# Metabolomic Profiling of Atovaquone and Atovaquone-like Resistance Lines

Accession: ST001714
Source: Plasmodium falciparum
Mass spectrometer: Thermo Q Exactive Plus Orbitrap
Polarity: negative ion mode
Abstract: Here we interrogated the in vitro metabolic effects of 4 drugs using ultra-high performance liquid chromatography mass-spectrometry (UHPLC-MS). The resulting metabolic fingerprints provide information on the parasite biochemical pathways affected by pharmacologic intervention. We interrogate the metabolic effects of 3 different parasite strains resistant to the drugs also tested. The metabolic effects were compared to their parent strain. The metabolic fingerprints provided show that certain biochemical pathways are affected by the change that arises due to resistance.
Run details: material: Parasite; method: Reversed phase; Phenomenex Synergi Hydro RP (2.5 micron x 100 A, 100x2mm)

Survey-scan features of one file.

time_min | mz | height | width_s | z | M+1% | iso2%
14.94 | 376.270 | 2.3e5 | 9 | 1 | 23 | -
14.94 | 308.073 | 8.7e4 | 8 | - | - | -
14.94 | 417.261 | 5.6e4 | 11 | - | - | -
14.94 | 185.093 | 5.2e4 | 8 | - | - | -
14.94 | 403.245 | 4.4e4 | 7 | - | - | -
14.95 | 230.140 | 2.8e5 | 12 | 1 | 14 | -
14.95 | 272.223 | 1.6e5 | 10 | - | - | -
14.95 | 388.234 | 1.5e5 | 17 | - | - | -
14.95 | 212.054 | 9.1e4 | 9 | - | - | -
14.95 | 215.092 | 9.1e4 | 11 | - | - | -
14.95 | 181.123 | 7.5e4 | 7 | - | - | -
14.95 | 328.213 | 5.7e4 | 8 | - | - | -
14.95 | 284.990 | 5.1e4 | 43 | - | - | -
14.95 | 254.103 | 5.0e4 | 14 | - | - | -
14.96 | 278.116 | 1.7e5 | 11 | - | - | -
14.96 | 257.151 | 1.1e5 | 10 | - | - | -
14.96 | 345.239 | 7.6e4 | 11 | - | - | -
14.96 | 280.113 | 5.2e4 | 9 | - | - | -
14.98 | 266.153 | 2.1e5 | 9 | 1 | 13 | 30
14.98 | 328.249 | 1.9e5 | 12 | 1 | 18 | -
14.98 | 188.093 | 1.8e5 | 8 | - | - | -
14.98 | 243.124 | 1.0e5 | 17 | - | - | -
14.98 | 172.134 | 5.6e4 | 22 | - | - | -
14.98 | 165.056 | 4.7e4 | 48 | - | - | -
14.99 | 144.103 | 8.0e4 | 44 | - | - | -
15.01 | 142.124 | 1.6e5 | 15 | - | - | -
15.01 | 128.108 | 8.7e4 | 8 | - | - | -
15.02 | 199.145 | 5.7e4 | 14 | - | - | -
15.02 | 194.095 | 6.6e4 | 26 | - | - | -
15.03 | 240.124 | 2.6e5 | 20 | 1 | 17 | -
15.03 | 291.007 | 6.1e4 | 16 | - | - | -
15.03 | 198.077 | 5.7e4 | 17 | - | - | -
15.03 | 499.412 | 5.5e4 | 9 | - | - | -
15.04 | 227.129 | 2.8e5 | 8 | - | - | -
15.04 | 399.323 | 2.4e5 | 10 | 1 | 23 | -
15.04 | 189.077 | 2.2e5 | 9 | - | - | -
15.04 | 125.061 | 2.1e5 | 10 | - | - | -
15.04 | 142.087 | 1.7e5 | 13 | - | - | -
15.04 | 261.134 | 1.3e5 | 8 | - | - | -
15.04 | 217.072 | 9.8e4 | 8 | - | - | -
15.04 | 182.082 | 6.1e4 | 17 | - | - | -
15.04 | 401.266 | 5.9e4 | 14 | - | - | -
15.05 | 202.108 | 1.6e5 | 25 | - | - | -
15.05 | 252.085 | 1.4e5 | 7 | - | - | -
15.05 | 399.250 | 1.4e5 | 8 | - | - | -
15.05 | 126.092 | 1.0e5 | 7 | - | - | -
15.05 | 196.134 | 9.7e4 | 33 | - | - | -
15.05 | 179.035 | 9.2e4 | 7 | - | - | -
15.05 | 375.278 | 7.9e4 | 19 | - | - | -
15.05 | 241.156 | 7.0e4 | 36 | - | - | -
15.05 | 374.218 | 6.9e4 | 14 | - | - | -
15.05 | 369.203 | 6.8e4 | 5 | - | - | -
15.05 | 310.239 | 5.4e4 | 10 | - | - | -
15.05 | 311.234 | 4.7e4 | 10 | - | - | -
15.06 | 256.228 | 1.1e5 | 14 | - | - | -
15.07 | 180.033 | 2.3e5 | 6 | - | - | -
15.07 | 241.069 | 6.0e4 | 11 | - | - | -
15.07 | 276.106 | 4.9e4 | 7 | - | - | -
15.07 | 260.114 | 4.5e4 | 21 | - | - | -
15.07 | 352.174 | 4.4e4 | 5 | - | - | -
15.08 | 197.082 | 1.6e5 | 4 | - | - | -
15.08 | 158.082 | 6.8e4 | 49 | - | - | -
15.09 | 284.223 | 1.5e5 | 13 | 1 | 19 | -
15.09 | 169.050 | 8.5e4 | 7 | - | - | -
15.09 | 223.145 | 7.6e4 | 13 | - | - | -
15.09 | 165.103 | 4.8e4 | 19 | - | - | -
15.10 | 171.103 | 1.9e5 | 40 | - | - | -
15.10 | 250.121 | 1.7e5 | 13 | - | - | -
15.10 | 194.118 | 7.6e4 | 32 | - | - | -
15.10 | 252.119 | 6.0e4 | 12 | - | - | -
15.11 | 225.062 | 1.8e5 | 8 | - | - | -
15.12 | 165.041 | 1.9e5 | 9 | - | - | -
15.12 | 245.139 | 1.2e5 | 11 | - | - | -
15.13 | 196.025 | 7.9e4 | 7 | - | - | -
15.13 | 160.935 | 5.5e4 | 28 | - | - | -
15.13 | 260.169 | 5.0e4 | 13 | - | - | -
15.14 | 260.150 | 2.4e5 | 30 | 1 | 13 | -
15.14 | 137.024 | 1.8e5 | 7 | - | - | -
15.14 | 203.092 | 1.6e5 | 29 | - | - | -
15.14 | 404.328 | 1.4e5 | 10 | 1 | 27 | -
15.14 | 279.148 | 9.3e4 | 12 | - | - | -
15.14 | 202.072 | 6.2e4 | 8 | - | - | -
15.14 | 264.119 | 5.9e4 | 10 | - | - | -
15.14 | 440.305 | 5.2e4 | 7 | - | - | -
15.15 | 244.192 | 1.2e5 | 12 | - | - | -
15.15 | 299.234 | 8.9e4 | 33 | - | - | -
15.15 | 196.098 | 8.7e4 | 35 | - | - | -
15.15 | 184.061 | 8.4e4 | 8 | - | - | -
15.15 | 281.223 | 7.2e4 | 16 | - | - | -
15.15 | 290.161 | 7.0e4 | 33 | - | - | -
15.15 | 199.109 | 6.2e4 | 10 | - | - | -
15.15 | 387.258 | 5.4e4 | 10 | - | - | -
15.16 | 155.127 | 1.0e5 | 11 | - | - | -
15.17 | 372.239 | 9.0e4 | 11 | - | - | -
15.17 | 289.177 | 7.0e4 | 13 | - | - | -
15.18 | 262.121 | 1.8e5 | 10 | - | - | -
15.18 | 272.150 | 1.7e5 | 26 | 1 | 17 | -
15.18 | 343.260 | 7.4e4 | 55 | - | - | -
15.18 | 189.113 | 6.7e4 | 12 | - | - | -
15.18 | 198.150 | 5.8e4 | 29 | - | - | -
